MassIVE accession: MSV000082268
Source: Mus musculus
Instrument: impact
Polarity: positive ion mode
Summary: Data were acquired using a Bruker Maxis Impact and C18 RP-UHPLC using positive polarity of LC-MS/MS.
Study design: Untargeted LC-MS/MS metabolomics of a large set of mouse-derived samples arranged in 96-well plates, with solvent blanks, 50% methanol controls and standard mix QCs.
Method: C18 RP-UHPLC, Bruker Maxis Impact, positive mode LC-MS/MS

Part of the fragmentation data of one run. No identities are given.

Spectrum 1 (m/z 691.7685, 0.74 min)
121.0273 : 12 | 126.0535 : 11 | 138.0536 : 8 | 144.0637 : 6 | 151.0364 : 4 | 154.0516 : 4 | 167.0329 : 28 | 168.0646 : 5 |
179.0323 : 8 | 186.0749 : 19 | 196.0582 : 7 | 197.0434 : 26 | 201.1220 : 9 | 204.0852 : 22 | 214.0694 : 5 | 215.0521 : 5 |
219.1321 : 18 | 232.0808 : 7 | 256.0790 : 12 | 274.0909 : 100 | 275.0928 : 11 | 292.1017 : 26 | 300.1167 : 10 | 366.1403 : 6 |
399.1866 : 9 | 417.1932 : 9 | 435.2086 : 32 | 495.1826 : 7

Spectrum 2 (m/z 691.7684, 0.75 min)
121.0271 : 13 | 126.0537 : 13 | 138.0536 : 9 | 144.0633 : 7 | 151.0371 : 7 | 167.0336 : 21 | 168.0644 : 6 | 179.0342 : 6 |
186.0760 : 19 | 196.0602 : 9 | 197.0435 : 20 | 201.1226 : 6 | 204.0853 : 28 | 214.0684 : 10 | 215.0564 : 11 | 219.1325 : 21 |
232.0822 : 10 | 256.0808 : 15 | 274.0912 : 100 | 275.0939 : 13 | 292.1019 : 36 | 300.1190 : 13 | 366.1418 : 6 | 381.1771 : 5 |
399.1877 : 11 | 417.1961 : 11 | 435.2079 : 29 | 495.1788 : 7

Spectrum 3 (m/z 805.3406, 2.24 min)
129.1015 : 38 | 130.1077 : 6 | 185.0941 : 5 | 213.0873 : 16 | 226.1186 : 17 | 244.1255 : 26 | 337.1477 : 5 | 344.1237 : 4 |
355.1593 : 5 | 373.1682 : 10 | 433.1740 : 25 | 434.1787 : 7 | 585.2556 : 5 | 644.0154 : 5 | 716.2827 : 7 | 787.3326 : 4 |
805.3400 : 100

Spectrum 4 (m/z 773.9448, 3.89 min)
126.0207 : 20 | 319.2410 : 4 | 337.2518 : 20 | 338.2549 : 5 | 355.2617 : 12 | 462.2666 : 55 | 463.2702 : 17 | 464.2677 : 5 |
480.2772 : 100 | 481.2806 : 32 | 482.2783 : 9 | 498.2882 : 10

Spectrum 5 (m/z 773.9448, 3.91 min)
126.0208 : 23 | 319.2414 : 4 | 337.2521 : 20 | 338.2557 : 5 | 355.2629 : 13 | 462.2672 : 46 | 463.2705 : 14 | 464.2686 : 4 |
480.2778 : 100 | 481.2810 : 31 | 482.2791 : 9 | 498.2886 : 9

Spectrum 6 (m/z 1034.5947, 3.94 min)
126.0207 : 8 | 337.2520 : 6 | 355.2624 : 6 | 462.2673 : 31 | 463.2703 : 9 | 480.2777 : 100 | 481.2808 : 32 | 482.2793 : 9 |
498.2881 : 13 | 499.2915 : 4

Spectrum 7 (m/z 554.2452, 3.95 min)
126.0210 : 2 | 462.2688 : 2 | 500.2177 : 2 | 518.2283 : 8 | 519.2313 : 3 | 536.2346 : 32 | 537.2373 : 8 | 538.2346 : 3 |
554.2451 : 100

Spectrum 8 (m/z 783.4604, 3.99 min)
126.0210 : 10 | 148.0034 : 5 | 270.1074 : 53 | 271.1104 : 6 | 337.2544 : 6 | 341.1816 : 31 | 342.1871 : 6 | 355.2619 : 6 |
369.1767 : 45 | 370.1814 : 8 | 462.2668 : 17 | 463.2702 : 5 | 480.2769 : 31 | 481.2816 : 10 | 482.2625 : 10 | 498.2864 : 4 |
500.2708 : 100 | 501.2751 : 31 | 502.2660 : 9 | 520.2700 : 8 | 538.2808 : 17 | 539.2793 : 9 | 553.2985 : 8 | 613.3571 : 6 |
624.3707 : 8 | 652.3656 : 12 | 653.3711 : 5 | 783.4619 : 32

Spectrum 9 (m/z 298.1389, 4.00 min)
95.0855 : 6 | 105.0725 : 6 | 133.1019 : 9 | 159.1175 : 9 | 163.9677 : 100 | 171.1147 : 6 | 181.9777 : 86 | 183.9762 : 9 |
199.1501 : 5 | 199.9894 : 45 | 217.9980 : 10 | 225.1630 : 5 | 269.1241 : 6 | 272.9828 : 6

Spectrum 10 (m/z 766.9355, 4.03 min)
126.0210 : 31 | 281.2274 : 12 | 323.2349 : 38 | 324.2403 : 8 | 335.2375 : 20 | 337.2498 : 11 | 353.2465 : 14 | 355.2650 : 9 |
448.2521 : 100 | 449.2549 : 29 | 450.2552 : 11 | 460.2521 : 28 | 461.2551 : 10 | 462.2665 : 31 | 463.2714 : 9 | 466.2608 : 22 |
467.2635 : 9 | 478.2617 : 40 | 479.2672 : 9 | 480.2769 : 61 | 481.2812 : 14 | 484.2714 : 17 | 496.2711 : 59 | 497.2734 : 18 |
498.2827 : 9 | 514.2838 : 15 | 519.1979 : 26 | 520.2013 : 14

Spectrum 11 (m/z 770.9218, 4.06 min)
126.0206 : 5 | 227.1424 : 5 | 317.2260 : 7 | 335.2365 : 49 | 336.2397 : 12 | 352.1578 : 4 | 353.2476 : 20 | 354.2504 : 5 |
371.2575 : 6 | 378.1745 : 4 | 460.2516 : 48 | 461.2540 : 15 | 462.2542 : 5 | 478.2620 : 80 | 479.2658 : 25 | 480.2638 : 7 |
496.2728 : 100 | 497.2764 : 29 | 498.2727 : 8 | 514.2833 : 27 | 515.2865 : 8

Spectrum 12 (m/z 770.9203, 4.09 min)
120.0808 : 7 | 126.0233 : 7 | 219.1502 : 11 | 229.1554 : 27 | 253.1613 : 6 | 300.1538 : 7 | 317.2238 : 8 | 335.2354 : 46 |
336.2391 : 12 | 352.1541 : 6 | 353.2469 : 25 | 354.2482 : 10 | 371.2525 : 12 | 378.1671 : 7 | 433.2081 : 11 | 460.2519 : 49 |
461.2541 : 13 | 462.2575 : 5 | 478.2608 : 100 | 479.2641 : 27 | 480.2665 : 9 | 496.2732 : 93 | 497.2731 : 31 | 498.2786 : 7 |
514.2826 : 31 | 515.2837 : 12 | 518.2919 : 7 | 546.2927 : 11

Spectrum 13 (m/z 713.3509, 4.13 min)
120.0795 : 18 | 197.1259 : 8 | 207.1123 : 87 | 208.1149 : 7 | 215.1401 : 14 | 229.1546 : 5 | 233.1630 : 11 | 235.1055 : 75 |
236.1094 : 11 | 237.1218 : 15 | 243.1341 : 11 | 261.1586 : 7 | 336.1592 : 6 | 364.1504 : 100 | 365.1538 : 20 | 390.2030 : 5 |
431.2239 : 4 | 449.2414 : 7 | 462.2665 : 10 | 466.1986 : 6 | 477.2373 : 19 | 478.2407 : 9 | 536.2317 : 32 | 537.2358 : 6 |
554.2471 : 95 | 555.2518 : 21 | 556.2371 : 5 | 624.2991 : 8

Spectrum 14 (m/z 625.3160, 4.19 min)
477.9888 : 5 | 540.0054 : 12 | 558.0168 : 4 | 622.0285 : 100 | 623.0311 : 27

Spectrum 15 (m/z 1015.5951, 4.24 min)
337.2522 : 13 | 462.2670 : 100 | 463.2702 : 29 | 464.2746 : 12 | 480.2773 : 44 | 481.2812 : 13 | 482.2828 : 4 | 498.2880 : 26 |
499.2919 : 8 | 516.2994 : 9

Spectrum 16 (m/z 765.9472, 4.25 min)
126.0207 : 4 | 319.2407 : 6 | 337.2527 : 26 | 338.2550 : 5 | 462.2667 : 100 | 463.2702 : 30 | 464.2757 : 16 | 480.2770 : 25 |
481.2799 : 8 | 498.2891 : 12

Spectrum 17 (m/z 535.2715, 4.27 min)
126.0215 : 10 | 148.0024 : 24 | 159.1170 : 4 | 208.0618 : 8 | 209.1289 : 4 | 213.1638 : 5 | 227.1423 : 10 | 319.2405 : 12 |
337.2517 : 43 | 338.2540 : 11 | 395.2565 : 8 | 413.2658 : 13 | 462.2669 : 100 | 463.2690 : 34 | 464.2697 : 9 | 480.2754 : 9 |
484.2487 : 20 | 500.2137 : 19 | 501.2181 : 5 | 502.2586 : 13 | 518.2238 : 10 | 519.2260 : 5 | 520.2712 : 7

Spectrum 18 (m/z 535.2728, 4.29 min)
126.0216 : 11 | 148.0028 : 29 | 208.0625 : 8 | 213.1619 : 6 | 227.1409 : 9 | 227.1778 : 4 | 319.2403 : 13 | 337.2520 : 42 |
338.2560 : 9 | 395.2548 : 8 | 413.2643 : 13 | 462.2671 : 100 | 463.2711 : 33 | 464.2699 : 8 | 480.2760 : 7 | 484.2480 : 17 |
500.2142 : 20 | 501.2177 : 7 | 502.2599 : 9 | 518.2252 : 13 | 520.2682 : 4

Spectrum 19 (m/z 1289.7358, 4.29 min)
337.2516 : 8 | 462.2671 : 100 | 463.2705 : 29 | 464.2695 : 8 | 480.2776 : 82 | 481.2804 : 23 | 482.2780 : 7 | 498.2881 : 80 |
499.2924 : 22 | 500.2893 : 7 | 516.2994 : 41 | 517.3023 : 12 | 518.3019 : 4 | 1013.5770 : 5 | 1031.5912 : 60 | 1032.5939 : 37 |
1033.5931 : 18 | 1034.5944 : 6

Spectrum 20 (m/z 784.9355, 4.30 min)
148.0023 : 5 | 319.2419 : 5 | 337.2517 : 24 | 338.2531 : 6 | 395.2547 : 8 | 413.2648 : 12 | 462.2679 : 100 | 463.2702 : 29 |
464.2724 : 11 | 480.2771 : 21 | 481.2843 : 8 | 484.2505 : 10 | 498.2886 : 10 | 502.2577 : 16 | 503.2640 : 5 | 520.2708 : 26 |
521.2744 : 8 | 538.2817 : 68 | 539.2831 : 19 | 540.2846 : 5

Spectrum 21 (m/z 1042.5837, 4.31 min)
337.2521 : 11 | 462.2676 : 100 | 463.2699 : 31 | 464.2683 : 9 | 480.2780 : 55 | 481.2809 : 16 | 482.2794 : 5 | 498.2879 : 39 |
499.2909 : 11 | 516.2979 : 18 | 517.3018 : 6 | 520.2692 : 11 | 538.2804 : 62 | 539.2833 : 18 | 540.2823 : 6 | 1031.5917 : 18 |
1032.5955 : 9 | 1033.5931 : 4

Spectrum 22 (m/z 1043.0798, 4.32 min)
337.2503 : 10 | 462.2668 : 100 | 463.2713 : 28 | 464.2682 : 9 | 480.2773 : 53 | 481.2820 : 16 | 482.2797 : 5 | 498.2883 : 41 |
499.2895 : 12 | 500.2900 : 5 | 516.2979 : 18 | 517.3021 : 6 | 520.2705 : 10 | 538.2807 : 64 | 539.2828 : 17 | 540.2811 : 5 |
1031.5924 : 16 | 1032.5936 : 9 | 1033.5963 : 4

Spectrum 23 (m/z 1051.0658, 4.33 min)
337.2511 : 12 | 338.2563 : 5 | 462.2662 : 100 | 463.2699 : 30 | 464.2688 : 8 | 480.2769 : 50 | 481.2810 : 13 | 498.2869 : 36 |
499.2900 : 10 | 500.2162 : 9 | 516.2999 : 15 | 517.3022 : 6 | 520.2698 : 6 | 538.2812 : 29 | 539.2836 : 8 | 554.2449 : 7 |
961.4714 : 5 | 1015.5063 : 5 | 1031.5847 : 7 | 1032.5938 : 5 | 1033.5176 : 9 | 1034.5212 : 5

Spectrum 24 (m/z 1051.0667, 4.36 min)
337.2526 : 15 | 462.2673 : 100 | 463.2703 : 29 | 464.2697 : 9 | 480.2772 : 54 | 481.2814 : 16 | 482.2767 : 5 | 498.2875 : 32 |
499.2919 : 12 | 500.2140 : 8 | 516.2983 : 14 | 520.2686 : 8 | 538.2808 : 33 | 539.2844 : 8 | 554.2449 : 5 | 961.4684 : 4 |
997.4931 : 4 | 1015.5012 : 5 | 1031.5876 : 8 | 1032.5930 : 5 | 1033.5188 : 9 | 1034.5206 : 6

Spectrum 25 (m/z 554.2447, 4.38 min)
500.2136 : 2 | 501.2210 : 1 | 518.2261 : 3 | 519.2245 : 1 | 536.2358 : 11 | 537.2378 : 3 | 538.2354 : 1 | 554.2455 : 100

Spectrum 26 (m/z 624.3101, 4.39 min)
477.9890 : 4 | 540.0059 : 11 | 622.0292 : 100

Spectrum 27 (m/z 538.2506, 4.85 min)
161.1312 : 5 | 253.1972 : 4 | 255.2088 : 22 | 311.2323 : 5 | 329.2469 : 35 | 341.2459 : 6 | 518.2239 : 5 | 536.2351 : 100 |
538.2473 : 41

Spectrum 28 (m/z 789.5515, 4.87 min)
323.2360 : 5 | 341.2469 : 100 | 342.2509 : 24 | 359.2581 : 42 | 360.2610 : 11

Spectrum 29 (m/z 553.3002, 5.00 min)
271.2054 : 9 | 295.2417 : 5 | 305.2283 : 7 | 313.2537 : 9 | 323.2360 : 37 | 324.2412 : 9 | 341.2476 : 100 | 342.2505 : 27 |
343.2610 : 10 | 359.2583 : 45 | 360.2616 : 13 | 504.3178 : 5

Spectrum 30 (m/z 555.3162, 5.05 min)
149.1329 : 5 | 161.1318 : 5 | 163.1460 : 4 | 181.1209 : 4 | 207.1372 : 4 | 215.1782 : 5 | 247.1683 : 6 | 261.1841 : 5 |
283.2408 : 6 | 307.2417 : 8 | 325.2519 : 17 | 326.2530 : 4 | 343.2632 : 100 | 344.2653 : 25 | 504.3155 : 7
